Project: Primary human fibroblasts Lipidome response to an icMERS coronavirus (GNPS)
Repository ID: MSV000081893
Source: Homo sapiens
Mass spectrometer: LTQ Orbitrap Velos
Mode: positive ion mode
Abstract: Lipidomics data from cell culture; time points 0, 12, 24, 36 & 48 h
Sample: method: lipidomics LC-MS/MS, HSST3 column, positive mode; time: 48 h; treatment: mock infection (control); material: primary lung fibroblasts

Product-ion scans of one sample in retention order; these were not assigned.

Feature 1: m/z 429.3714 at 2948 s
149.0876  24; 163.1143  45
165.0790  270; 173.0646  124
187.1518  27; 201.1507  999
203.2253  21; 205.2095  57
219.1451  108; 243.2039  56
318.9629  166; 341.0694  273
401.4391  77; 411.4413  183
412.4410  23

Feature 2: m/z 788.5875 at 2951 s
184.0307  278; 185.0403  23
601.7042  100; 602.6898  144
603.6498  999; 604.6044  27
647.6488  221; 703.7223  27
729.5957  30; 730.7369  240
770.7032  71; 771.6567  49

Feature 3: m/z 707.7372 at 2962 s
124.9996  23; 184.0729  999
185.0766  311; 186.0773  226
187.0808  36

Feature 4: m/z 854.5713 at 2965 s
184.0508  999; 526.5526  31
550.3746  45; 568.4448  39
599.6390  40; 671.6526  29
767.6732  21; 794.6816  55
795.6776  92; 805.7937  28
820.8303  31; 836.6791  165
837.7002  108

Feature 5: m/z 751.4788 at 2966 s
184.0383  36; 610.6134  151
647.5559  249; 704.6053  27
705.5978  999

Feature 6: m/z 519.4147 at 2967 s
193.2274  32; 262.2861  33
263.2179  42; 281.1570  51
354.3953  42; 355.3779  86
432.4426  44; 443.5115  49
459.5153  76; 460.8282  35
461.5199  75; 463.3785  97
473.4870  73; 485.5078  66
487.4627  115; 491.5649  32
501.5394  999; 502.7086  140

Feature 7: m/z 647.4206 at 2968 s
379.3706  82; 423.2406  237
479.3300  950; 480.3247  63
535.4068  999; 536.4263  51
591.4396  603; 628.7093  52
629.6693  161; 630.5939  46

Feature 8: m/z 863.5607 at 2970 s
287.1185  94; 577.5749  548
581.4069  170; 597.6913  55
603.5942  239; 677.6249  90
678.6375  999; 679.5154  55
718.3986  96; 731.7255  238
732.6028  579; 778.7925  66
803.7719  81; 804.7091  62
827.6851  54; 831.6975  214
845.7122  369; 846.7133  69

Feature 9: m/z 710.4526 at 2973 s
120.9660  82; 123.1165  33
164.0080  119; 184.0729  999
185.0768  166; 186.0772  59
262.2518  72; 264.2683  62
307.2625  49; 309.2780  44
311.2935  212; 312.2971  41
323.2572  34; 324.2606  34
325.2739  43; 358.3658  51
547.4703  110; 569.4526  126

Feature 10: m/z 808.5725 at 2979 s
184.0053  999; 185.0139  224
186.0177  72; 261.9961  38
537.4539  49; 621.6216  56
623.5748  216; 634.5356  33
648.5584  35; 649.5422  186
650.5323  204; 666.5659  48
677.5963  23; 678.6438  87
694.5253  44; 721.6453  29
762.6642  45; 790.7726  28

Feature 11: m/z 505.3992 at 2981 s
270.2805  95; 282.7822  63
373.4170  44; 379.4596  44
391.4140  44; 403.4081  59
405.4338  71; 417.2558  48
445.5060  53; 447.5190  80
449.4631  66; 469.5275  118
475.6988  64; 477.7113  51
487.5288  999; 488.4619  104
489.2671  44; 497.0714  213

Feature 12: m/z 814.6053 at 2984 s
184.0626  222; 185.0378  22
227.2036  103; 255.2747  27
283.3245  41; 627.7270  108
628.6744  130; 629.6653  999
631.6432  42; 672.6887  25
673.6609  187; 729.5925  36
755.5106  312; 756.7460  44
778.7596  24; 796.9211  119

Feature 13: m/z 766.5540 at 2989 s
184.0615  234; 372.3662  68
373.4561  65; 578.6434  54
579.6816  164; 580.6681  69
581.6118  303; 597.5730  37
625.6266  999; 626.6121  36
647.5872  60; 679.5331  847
706.8108  51; 707.6648  50
708.7399  56; 720.5591  36
748.7437  101; 749.6147  289

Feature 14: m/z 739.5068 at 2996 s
93.0698  25; 95.0855  39
97.1009  26; 109.1010  31
119.0851  37; 121.1011  40
133.1009  25; 135.1166  28
184.0730  862; 185.0767  115
203.1790  54; 204.1824  31
237.2207  42; 311.2574  285
312.2609  251; 331.2812  26
597.4865  64; 598.4900  999

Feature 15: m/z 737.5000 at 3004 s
184.0444  554; 185.2045  85
255.3123  116; 495.4283  46
531.6310  48; 551.5245  134
552.6652  896; 595.1720  65
596.6306  190; 639.6848  204
661.6400  82; 677.6785  96
678.7594  91; 679.5958  999
681.5469  69; 701.8384  58
719.6494  475; 720.7523  114

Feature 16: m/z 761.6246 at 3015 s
184.0231  999; 185.1860  146
283.0383  59; 432.1277  62
496.5092  36; 505.1665  99
506.1928  94; 575.6157  109
576.6302  931; 577.6595  63
578.4380  41; 620.7717  75
702.1985  81; 703.6688  235
714.9417  53; 726.6301  48
743.9036  172; 744.7607  83

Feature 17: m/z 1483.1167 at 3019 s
703.7101  538; 704.7125  255
717.7185  28; 780.7057  905
781.6913  478; 794.7642  90
795.7219  52; 963.7576  999
964.7587  615

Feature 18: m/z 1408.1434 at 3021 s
685.6932  26; 686.7722  39
703.7305  704; 704.7451  999
705.7194  410; 717.7166  24
718.7427  42; 886.2302  33
886.8729  339; 887.8035  724
888.7793  375

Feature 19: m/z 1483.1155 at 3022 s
703.6952  546; 717.6912  26
780.6500  901; 781.3227  33
794.6774  110; 963.7114  999
964.5387  30

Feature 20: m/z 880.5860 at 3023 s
184.0357  999; 387.1785  59
496.3673  68; 550.4695  64
603.6611  89; 614.7064  129
623.6935  57; 625.6613  553
647.6137  73; 695.7567  60
820.3802  64; 821.5911  133
822.6421  72; 823.4863  59
845.0962  72; 848.7708  240
862.8853  351; 863.9238  110

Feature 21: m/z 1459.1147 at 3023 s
703.0522  27; 703.7004  501
717.7163  27; 756.6500  873
757.5350  21; 770.6804  89
939.7294  999; 940.6644  20

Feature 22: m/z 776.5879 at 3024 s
184.0603  999; 392.4118  136
521.5588  42; 550.6453  55
577.6481  650; 584.6464  36
589.5400  43; 590.7748  68
591.7288  647; 621.7559  81
635.6705  288; 663.7648  36
700.6902  30; 717.7688  145
718.7489  944; 720.6427  30
758.6693  405; 759.7013  209

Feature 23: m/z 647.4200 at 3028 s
479.2341  69; 535.2964  551
591.3588  999; 647.4217  876

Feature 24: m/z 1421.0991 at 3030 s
685.6989  25; 703.6721  576
717.8530  51; 718.6438  716
719.3467  23; 732.6315  84
901.6836  999

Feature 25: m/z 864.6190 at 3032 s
184.0564  68; 297.3691  25
520.6813  65; 521.6326  145
522.6515  183; 539.8261  31
540.7051  39; 604.6677  50
679.6700  426; 684.7744  48
719.7373  35; 732.5995  51
733.6660  83; 804.8141  38
805.7866  31; 806.7574  203
846.7196  999; 847.7117  73

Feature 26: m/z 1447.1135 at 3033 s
685.7603  25; 703.6907  516
717.7007  31; 744.6442  823
758.6865  78; 886.7709  21
927.7190  999; 928.6741  24

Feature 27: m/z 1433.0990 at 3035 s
685.6819  25; 703.7139  543
704.3987  27; 717.7317  27
730.6667  824; 731.6052  21
744.6829  93; 913.7240  999
914.7921  24

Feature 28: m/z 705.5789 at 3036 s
124.9997  28; 184.0731  999
185.0768  261; 186.0775  112

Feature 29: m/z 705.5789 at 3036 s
184.0632  999; 185.0614  282
186.0756  74; 686.5955  62
687.6823  105

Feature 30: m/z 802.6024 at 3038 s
146.9814  511; 184.0730  677
193.0369  150; 313.2732  57
444.2167  79; 445.2219  67
487.2205  35; 597.4862  165
619.4681  999; 683.4435  45
743.4603  184

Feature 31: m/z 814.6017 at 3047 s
627.6772  131; 628.6816  155
629.6482  999; 630.4559  21
755.5795  24

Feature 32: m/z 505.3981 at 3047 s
248.3102  58; 263.3169  70
281.2858  46; 283.2816  74
418.4462  48; 445.5099  46
447.4902  123; 449.4989  128
459.5619  109; 460.5556  41
470.5384  37; 473.6556  184
475.5490  957; 477.5677  68
486.7132  90; 487.5551  999
488.4495  124; 496.8921  72

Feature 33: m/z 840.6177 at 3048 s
184.0236  77; 309.3224  55
627.7306  39; 653.6852  121
654.6652  118; 655.6899  999
656.5699  22; 657.6447  31
699.8121  39; 781.6616  235
782.7050  38; 808.7446  20
822.8348  40

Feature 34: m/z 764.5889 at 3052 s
184.0416  264; 577.6208  78
578.6189  109; 579.6171  599
580.2311  24; 623.6233  999
624.5865  21; 706.7405  114
746.5317  24

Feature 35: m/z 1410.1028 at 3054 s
685.7237  23; 703.7261  663
704.6904  462; 705.6163  48
706.6921  874; 707.6624  533
708.3441  21; 717.7002  34
718.7325  29; 720.6132  104
721.6874  59; 886.8545  20
887.8468  29; 889.7146  999
890.7235  712; 1351.1877  21

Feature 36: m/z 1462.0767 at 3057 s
704.7625  39; 705.9387  66
706.6874  789; 718.6522  47
720.6970  128; 730.7191  68
731.7396  73; 732.7799  30
744.6897  66; 756.6815  999
757.6672  65; 758.7273  64
770.6850  133; 889.7108  39
939.7620  70; 940.7617  65
941.8287  72; 1403.1830  61

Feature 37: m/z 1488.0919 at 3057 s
706.6799  918; 707.6717  195
720.6938  130; 730.6818  104
731.7061  111; 744.6735  310
756.6895  127; 757.7089  138
758.6627  71; 780.7374  192
781.7247  285; 782.7130  999
783.6943  85; 796.7396  137
965.8083  96; 966.8799  69
967.8279  74; 1429.3442  81

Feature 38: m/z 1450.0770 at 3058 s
703.7061  21; 704.7173  46
705.7795  39; 706.6450  806
707.4058  28; 719.6317  24
720.6487  125; 744.6265  999
745.5981  78; 746.6311  43
758.6692  132; 889.7516  40
927.7162  74; 928.7791  46
929.7728  61; 1391.2606  61

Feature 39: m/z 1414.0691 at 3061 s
706.6711  861; 707.6329  999
708.6145  318; 720.6438  127
721.6615  147; 722.6617  36
889.7146  44; 890.7263  66
891.7305  33; 1354.1980  34
1355.1759  29

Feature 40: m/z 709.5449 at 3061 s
124.9995  32; 184.0729  999
185.0766  343; 186.0773  265
187.0808  32

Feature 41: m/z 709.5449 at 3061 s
184.1016  999; 185.0937  360
186.1213  174

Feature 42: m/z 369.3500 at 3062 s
135.1133  500; 147.0727  454
149.1189  356; 161.1050  728
175.1343  351; 189.1199  489
203.1480  609; 215.1619  411
219.1960  362; 229.2116  369
233.2043  687; 243.1934  999
247.2115  340; 257.2326  630
259.2544  649; 273.2319  490
287.2840  716; 313.3510  306

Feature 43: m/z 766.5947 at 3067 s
146.9815  158; 184.0729  999
185.0766  93; 186.0774  32
561.4865  69; 583.4683  209
625.5123  30; 707.4607  129

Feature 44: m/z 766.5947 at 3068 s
184.0228  250; 184.9583  40
375.2797  41; 392.3248  46
554.5694  28; 581.7262  24
583.5544  190; 597.6217  37
623.6373  75; 624.6079  112
625.6024  938; 626.5693  22
707.5215  999; 708.6927  44
748.6802  63; 749.5861  60

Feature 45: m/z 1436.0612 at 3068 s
706.6437  914; 720.6818  126
729.7907  37; 730.6767  999
731.6074  29; 732.7192  26
744.6753  136; 889.8176  54
913.6666  77; 915.7612  24
1377.1836  54

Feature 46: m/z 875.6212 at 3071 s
609.5872  999; 610.2895  38
635.4711  48; 744.6497  144
803.7391  49; 843.6807  819

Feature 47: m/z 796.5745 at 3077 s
184.1043  999; 185.0980  270
186.0864  109; 655.8220  37
737.5947  50; 778.7499  47

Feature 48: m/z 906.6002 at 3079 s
184.0913  297; 309.7832  370
357.3629  160; 364.3314  288
429.1619  105; 579.6122  113
627.6819  109; 639.6541  350
640.5906  950; 651.6949  716
720.5798  999; 721.6000  166
834.8107  128; 846.9132  117
848.7689  110; 874.8950  584
888.8439  351; 889.8906  153

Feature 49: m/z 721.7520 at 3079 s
124.9994  26; 184.0729  999
185.0766  256; 186.0773  173
187.0809  23; 198.0884  108

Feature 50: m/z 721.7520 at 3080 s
184.0442  999; 185.0237  380
186.0894  212; 187.0969  53
198.1604  117; 336.2249  422
337.3227  254; 369.3862  84
385.3247  127; 386.3898  193
406.4286  71; 623.6199  75
647.6274  75; 661.6912  62
662.6611  49; 665.4808  195
703.5884  611; 704.6555  81

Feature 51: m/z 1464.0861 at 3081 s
706.6807  692; 707.6755  724
708.6426  180; 720.7015  100
721.6927  100; 732.7134  30
756.6968  762; 757.6879  999
758.6880  311; 770.6751  109
771.7065  140; 772.7429  47
889.7573  31; 890.7401  38
939.8182  36; 940.7375  58
1404.1904  73; 1405.1978  58

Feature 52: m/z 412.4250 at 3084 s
189.2155  38; 300.3600  357
301.1684  169; 338.2017  66
339.2931  33; 351.4282  86
355.3621  41; 356.4000  50
357.4317  34; 368.4530  105
378.4624  80; 382.4046  51
383.3729  53; 384.4477  237
385.1453  36; 394.4402  999
395.3914  807; 396.3883  65

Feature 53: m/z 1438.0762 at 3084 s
706.6633  997; 707.6458  217
708.6178  63; 720.6642  135
721.6664  33; 730.6978  176
731.6689  248; 732.6481  999
733.5685  27; 744.6876  30
745.6447  32; 746.6692  133
889.7076  68; 890.8137  21
915.7584  60; 1379.1782  63

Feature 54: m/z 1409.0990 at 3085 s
685.6689  24; 702.7356  25
703.7255  596; 706.7020  808
707.7374  26; 717.8256  35
720.7124  88; 886.8453  25
889.7111  999; 890.5018  31

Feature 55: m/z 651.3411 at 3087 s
277.3052  119; 294.7088  31
295.3437  848; 322.0683  413
341.3090  37; 594.4863  57
595.4837  79; 632.7016  109
634.2596  999; 634.9299  26

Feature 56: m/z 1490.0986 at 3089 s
706.6602  695; 707.6360  695
708.6322  172; 720.6556  84
721.6666  89; 732.6613  216
733.6623  232; 734.6226  56
745.6412  56; 756.6497  225
757.6569  278; 758.6493  67
782.7002  745; 783.6761  999
784.6638  285; 796.6719  94
797.6754  135; 1430.2061  83

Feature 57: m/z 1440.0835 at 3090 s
706.7081  748; 707.6920  913
708.6833  274; 720.6985  117
721.7062  131; 722.7216  30
732.7309  852; 733.7017  999
734.6758  316; 746.7170  106
747.7237  150; 748.6998  53
889.8037  34; 890.7369  63
915.8391  39; 916.8004  55
1380.1880  83; 1381.2537  58

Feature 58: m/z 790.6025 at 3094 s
184.0367  150; 603.6747  114
604.6563  155; 605.6326  999
606.3193  49; 648.9751  26
649.6356  583; 731.6096  22
732.6808  93; 772.7155  27

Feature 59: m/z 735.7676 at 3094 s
124.9996  66; 184.0730  999
185.0766  374; 186.0773  378
187.0808  86

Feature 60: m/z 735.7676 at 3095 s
184.0648  999; 185.0562  494
186.0677  447; 187.0653  115
368.4357  868; 369.4274  941
377.4087  26; 378.3207  25
551.6796  233; 595.6444  114
676.6677  28; 677.6813  98
678.6957  62; 680.6660  27
693.6926  26; 701.7620  26
718.6830  233; 719.7157  139

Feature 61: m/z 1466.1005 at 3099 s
732.7443  949; 733.6707  999
734.6182  265; 746.6887  130
747.6722  157; 748.6981  39
915.7048  42; 916.7476  69
1406.2283  42; 1407.2202  24

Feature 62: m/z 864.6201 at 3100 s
679.6813  107; 732.7200  199
733.7075  999; 806.7896  21

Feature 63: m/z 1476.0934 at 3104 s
706.6735  159; 720.7986  32
732.6567  999; 744.6692  995
745.7096  33; 746.6857  130
758.6697  158; 770.6281  240
784.8148  26; 915.6965  56
927.7997  52; 1417.3778  67

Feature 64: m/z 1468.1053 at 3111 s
124.9996  47; 184.0730  999
185.0767  214; 186.0774  110
734.5585  21

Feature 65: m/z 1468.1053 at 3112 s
732.7728  402; 733.7502  921
734.7068  999; 735.6812  515
736.6750  75; 746.7129  51
747.7382  131; 748.7120  135
749.7162  73; 916.8033  40
917.7936  63; 918.7864  44
1408.3099  65

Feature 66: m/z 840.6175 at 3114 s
653.6644  105; 654.7292  171
655.6453  999; 699.5902  72
822.6562  21

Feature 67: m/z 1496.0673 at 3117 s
690.6752  31; 732.6801  999
733.8146  54; 734.8110  42
746.7823  160; 761.9549  33
762.9772  68; 764.0419  53
764.7480  801; 778.8075  97
790.8553  29; 806.6570  58
915.9159  64; 947.9153  42
1129.7869  223; 1130.6282  145
1131.6414  31; 1437.3279  56

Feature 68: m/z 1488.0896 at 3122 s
571.6429  58; 572.5960  51
695.6141  54; 696.6841  70
706.7016  108; 732.6781  808
746.6649  144; 754.6859  290
755.6854  407; 756.6713  999
770.7063  114; 782.7181  216
783.7276  45; 915.8157  43
939.7095  58; 965.7771  84
966.8115  59; 1429.2573  57

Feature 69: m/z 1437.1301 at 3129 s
704.7380  37; 705.7135  571
706.6916  27; 719.7641  30
732.6671  999; 733.7012  46
746.6823  75; 835.8710  21
888.9092  21; 915.1334  62
915.7849  858; 916.7690  41

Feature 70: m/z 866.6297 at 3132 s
106.9007  21; 184.0727  999
185.0765  158; 186.0773  80
227.2000  132; 255.2305  52
269.2481  52; 297.2772  100

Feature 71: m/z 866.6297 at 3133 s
297.3290  48; 540.6339  26
541.7341  53; 542.7213  63
577.7166  39; 611.7562  47
680.8011  30; 681.7560  148
733.7233  129; 734.7106  396
735.6969  999; 779.7588  25
807.3334  33; 808.6558  46
834.8359  31; 848.7969  71
849.7672  30

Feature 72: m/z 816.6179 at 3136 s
184.0634  50; 629.6635  125
630.6982  169; 631.6763  999
675.7611  29; 757.5328  109
758.7461  23; 799.7601  23

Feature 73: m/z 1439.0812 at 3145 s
705.7144  221; 706.6599  956
707.6438  444; 720.7489  109
721.7502  53; 732.6239  999
733.6628  828; 734.6498  113
746.6912  158; 747.6530  90
889.8228  30; 890.8171  28
915.7002  290; 916.7369  401
917.6919  149; 1379.2161  42
1380.2477  44

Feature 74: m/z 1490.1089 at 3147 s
732.6172  870; 733.5856  39
746.6766  132; 758.6429  999
759.7354  45; 772.6641  148
915.7264  54; 941.7251  62
1431.1975  50
